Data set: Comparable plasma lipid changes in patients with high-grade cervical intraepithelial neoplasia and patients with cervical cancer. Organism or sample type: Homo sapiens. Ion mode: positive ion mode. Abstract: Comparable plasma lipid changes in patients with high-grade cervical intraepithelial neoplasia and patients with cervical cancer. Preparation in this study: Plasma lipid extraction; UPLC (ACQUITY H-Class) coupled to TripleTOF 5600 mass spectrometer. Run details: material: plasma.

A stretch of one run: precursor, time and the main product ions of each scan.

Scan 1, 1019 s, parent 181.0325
+++ [>33%]: 181.0317,139.9952,122.9719,139.9985
++ [8-33%]: 140.0019,122.9782,163.9991,122.9688,138.9806,139.9701,163.9702

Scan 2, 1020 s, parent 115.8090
+++ [>33%]: 74.0981
+ [<8%]: 72.0833

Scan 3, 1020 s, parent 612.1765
+++ [>33%]: 612.1854,612.1714
++ [8-33%]: 355.0586,357.0582,595.4687

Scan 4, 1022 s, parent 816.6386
+++ [>33%]: 816.6315
++ [8-33%]: 757.0078

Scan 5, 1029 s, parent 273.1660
+++ [>33%]: 273.1648
++ [8-33%]: 214.9983,215.0128
+ [<8%]: 59.0719,59.0632

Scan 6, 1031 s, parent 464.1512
+++ [>33%]: 447.1120,447.1209,464.1449,464.1510,447.1060,447.1299
++ [8-33%]: 431.0865,431.0953,180.0273

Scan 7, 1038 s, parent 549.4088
+++ [>33%]: 549.4169,549.4301,549.4865,549.4069,549.4765,549.3837,549.4698
++ [8-33%]: 549.3506,549.4500,549.4599,549.5063,549.9038,549.1652,549.2149

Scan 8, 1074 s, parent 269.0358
+++ [>33%]: 186.9925,186.9963,104.9920,105.0340,187.0002,187.0272,105.0267

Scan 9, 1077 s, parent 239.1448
+++ [>33%]: 239.1466
++ [8-33%]: 133.0867,89.0632
+ [<8%]: 89.0592,197.0907,59.0516,154.0830,170.0818,177.1088,195.1280

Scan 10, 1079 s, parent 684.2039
+++ [>33%]: 684.1987
+ [<8%]: 144.9244,147.0617,560.3530

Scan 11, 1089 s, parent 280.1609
+++ [>33%]: 280.1607,149.0214,150.0234,206.0849,206.0930,150.0303,206.0890
++ [8-33%]: 150.0199,238.1509,252.1684

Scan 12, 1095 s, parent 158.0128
+++ [>33%]: 98.9783,158.0149,158.0096,98.9741,98.9811

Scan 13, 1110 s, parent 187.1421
+++ [>33%]: 187.1408,88.0246,145.0994
++ [8-33%]: 104.9947,128.9560,169.9653,59.9953

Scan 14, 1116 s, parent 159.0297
+++ [>33%]: 98.9784,98.9756,98.9826,98.9700
++ [8-33%]: 159.0291,98.9854,54.9861,82.0211

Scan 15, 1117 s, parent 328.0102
+++ [>33%]: 328.0078,328.0130
++ [8-33%]: 98.9855,311.2494,311.2718

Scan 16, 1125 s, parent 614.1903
+++ [>33%]: 614.1870
++ [8-33%]: 446.8792,553.9329
+ [<8%]: 128.9529

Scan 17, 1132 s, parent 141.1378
+++ [>33%]: 141.1392,141.1342
++ [8-33%]: 98.9769,84.0825,98.9741,99.9746,99.9831
+ [<8%]: 99.0613,100.0721,123.0424,123.1161

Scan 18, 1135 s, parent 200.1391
+++ [>33%]: 98.9769,139.9951,139.9984,140.0018,158.9986,158.9897
++ [8-33%]: 158.9951,200.1368,159.0271

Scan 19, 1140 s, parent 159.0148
+++ [>33%]: 98.9742,98.9770,98.9827
++ [8-33%]: 159.0166,98.0655
+ [<8%]: 54.9862,99.9818,99.0994
